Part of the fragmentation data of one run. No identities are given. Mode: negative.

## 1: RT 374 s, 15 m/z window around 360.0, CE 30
strong (>30%): 57.033 59.012 73.028 87.007 91.763 95.048 134.036 146.960 149.060 158.976 160.975 174.956 180.965 183.011 194.982 196.943 224.938 297.154

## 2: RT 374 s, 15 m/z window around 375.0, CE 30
strong (>30%): 146.960 174.955 210.071 311.168
medium (5-30%): 57.033 59.012 61.987 73.028 87.007 97.064 102.955 112.984 115.919 192.949 196.943 264.900 337.278 373.186

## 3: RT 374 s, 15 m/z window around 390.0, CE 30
strong (>30%): 57.033 59.012 61.987 87.007 183.011 325.185 387.277
medium (5-30%): 73.028 92.926 97.065 100.798 112.984 113.059 115.920 196.943 257.287 326.190 385.299

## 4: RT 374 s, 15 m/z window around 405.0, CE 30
strong (>30%): 57.033 59.012 87.007 97.064 339.201 389.254 390.258 391.256
medium (5-30%): 61.987 99.044 146.960 166.265 259.024 287.020 317.884 366.778 371.243 377.050

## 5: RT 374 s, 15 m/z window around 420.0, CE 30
strong (>30%): 57.033 59.012 87.007 97.064 99.924 115.920 146.960 148.956 174.954 177.902 194.905 194.980 326.901 371.244 389.255
medium (5-30%): 113.060 176.894 176.931

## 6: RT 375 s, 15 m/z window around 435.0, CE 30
strong (>30%): 57.033 87.007 91.756 99.924 146.960 174.955
medium (5-30%): 59.012 59.966 61.987 73.028 90.889 97.065 99.044 151.004 177.902 196.943 257.667 288.893

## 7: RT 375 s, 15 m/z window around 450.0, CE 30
strong (>30%): 57.033 59.012 83.049 87.007 97.065 99.924 112.984 115.919 146.961 196.943 389.252 407.265
medium (5-30%): 143.466 157.651 174.956 177.903 325.187 434.368

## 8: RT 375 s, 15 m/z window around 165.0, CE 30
strong (>30%): 68.994
medium (5-30%): 102.987 116.927 130.982 136.931
weak (<5%): 132.980

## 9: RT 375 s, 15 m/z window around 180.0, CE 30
strong (>30%): 118.965 146.960
medium (5-30%): 116.927 154.946 174.955 177.018

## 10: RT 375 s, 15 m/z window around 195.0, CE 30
strong (>30%): 61.987 115.919 139.112 168.962
medium (5-30%): 58.993 59.012 87.007 99.924 111.080 135.044 154.947 155.107 169.962 177.902 182.978 183.102 191.107 194.905

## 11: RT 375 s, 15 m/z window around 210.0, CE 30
strong (>30%): 144.008 178.910 180.965 182.978 197.991 207.012
medium (5-30%): 57.033 59.012 115.919 116.927 142.923 151.002 168.961 171.101 181.966 182.963 204.029 207.138

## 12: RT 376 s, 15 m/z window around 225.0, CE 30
strong (>30%): 167.143 194.980 211.133
medium (5-30%): 57.033 59.012 87.007 97.064 130.982 132.980 142.923 146.960 158.977 166.985 177.902 180.965 196.942 196.994 212.137

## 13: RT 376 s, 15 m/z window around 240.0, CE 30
strong (>30%): 146.960 174.955
medium (5-30%): 57.033 79.956 87.007 97.064 102.955 111.043 118.965 164.926 181.159 196.943 239.068
weak (<5%): 59.012 133.029 142.924 173.022 223.207

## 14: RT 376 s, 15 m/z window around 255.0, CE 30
strong (>30%): 255.233
medium (5-30%): 87.007 112.984 251.126 253.217 254.219 255.197
weak (<5%): 61.987

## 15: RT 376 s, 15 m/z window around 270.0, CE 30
strong (>30%): 96.959 121.028 127.111 134.036 265.147 269.248
medium (5-30%): 57.033 59.012 87.007 97.064 107.049 130.982 147.007 180.965 233.154 267.234 269.046 269.213

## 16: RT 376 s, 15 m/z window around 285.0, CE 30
strong (>30%): 279.232 283.264
medium (5-30%): 59.012 87.007 96.958 118.965 130.982 146.960 148.956 174.955 280.236 281.249 284.267 285.039
weak (<5%): 57.033 97.064 158.978 194.981

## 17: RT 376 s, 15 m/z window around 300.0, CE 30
strong (>30%): 146.960 174.955 183.011 297.153 297.243
medium (5-30%): 57.033 87.007 96.959 102.955 108.020 118.965 132.980 136.931 164.926 293.178 298.156 298.247 299.258

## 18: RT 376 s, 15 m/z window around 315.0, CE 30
strong (>30%): 183.011 311.168
medium (5-30%): 57.033 99.043 112.984 146.960 174.955 184.016 241.217 312.172 313.166
weak (<5%): 97.064 185.006

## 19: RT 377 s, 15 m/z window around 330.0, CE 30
strong (>30%): 183.011 325.184
medium (5-30%): 57.033 87.007 184.018 326.187 327.184 327.310 329.289
weak (<5%): 68.994 115.919

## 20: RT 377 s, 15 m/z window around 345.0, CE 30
strong (>30%): 183.011 339.199
medium (5-30%): 57.033 59.012 73.028 87.007 91.756 96.958 97.065 127.112 134.036 146.960 180.965 184.017 283.265 339.290 340.203 341.307

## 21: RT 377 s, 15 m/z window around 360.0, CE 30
strong (>30%): 57.033 59.012 61.987 73.028 87.007 97.064 132.981 134.036 136.932 146.960 149.060 160.976 180.966 183.011 194.981 196.943 224.938 297.154

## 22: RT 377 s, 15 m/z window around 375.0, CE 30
strong (>30%): 146.960 174.955 311.170
medium (5-30%): 57.033 59.012 61.987 87.007 97.064 102.955 112.985 136.931 183.011 196.944 210.071 210.960 264.901 371.171 373.182

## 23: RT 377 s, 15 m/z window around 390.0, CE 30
strong (>30%): 57.033 59.012 87.007 325.184
medium (5-30%): 61.987 73.028 83.049 97.064 112.984 115.919 146.960 183.012 196.943 226.952 277.142 326.189 385.304 387.275

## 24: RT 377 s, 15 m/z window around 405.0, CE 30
strong (>30%): 57.033 80.964 83.049 87.007 95.049 97.065 113.060 118.964 126.593 138.928 145.885 146.960 308.762 339.199 389.255 390.258 391.254 399.331

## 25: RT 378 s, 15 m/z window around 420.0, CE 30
strong (>30%): 57.033 59.012 87.007 91.755 97.065 99.924 115.919 146.960 173.944 174.955 176.894 177.902 194.905 194.981 371.242 389.255 390.259
medium (5-30%): 177.938

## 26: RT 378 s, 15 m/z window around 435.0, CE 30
strong (>30%): 57.033 73.028 87.008 99.924 146.960 174.955
medium (5-30%): 59.012 83.049 97.065 99.044 113.060 164.926 177.902 196.944 264.899 310.922 428.236 433.332

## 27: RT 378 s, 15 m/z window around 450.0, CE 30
strong (>30%): 57.033 59.012 83.049 87.007 97.064 99.924 112.985 146.960 174.955 196.943 389.253 407.264
medium (5-30%): 61.987 73.028 92.926 177.902 255.231 390.257

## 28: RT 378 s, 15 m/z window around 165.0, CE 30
strong (>30%): 68.994
medium (5-30%): 102.987 116.927 130.982 136.931
weak (<5%): 132.980

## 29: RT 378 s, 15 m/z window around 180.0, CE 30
strong (>30%): 118.965 146.960
medium (5-30%): 116.927 154.946 168.962 174.955 177.018

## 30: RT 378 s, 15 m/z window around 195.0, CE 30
strong (>30%): 61.987 99.925 115.919 139.112 168.962 177.902
medium (5-30%): 57.033 58.993 59.012 125.096 129.055 154.947 155.107 170.936 182.977 183.102 191.107 194.906

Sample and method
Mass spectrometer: Thermo Q Exactive Orbitrap
Study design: Affinity purification of His-tagged E. coli essential enzymes and transcription factors overexpressed in E. coli, followed by LC-MS of co-purified endogenous small molecule ligands. Each bait protein was pulled down from cells grown in terrific broth, with standard mixes run for compound identification.
Method: negative ion mode, C18 reversed phase
Material: small molecule standard mixes
Run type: standard
Sample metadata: chromatography: Reversed phase; Thermo Hypersil GOLD aQ C18 (100 x 2.1mm,1.9um); pulldowngroup: standards
Dataset: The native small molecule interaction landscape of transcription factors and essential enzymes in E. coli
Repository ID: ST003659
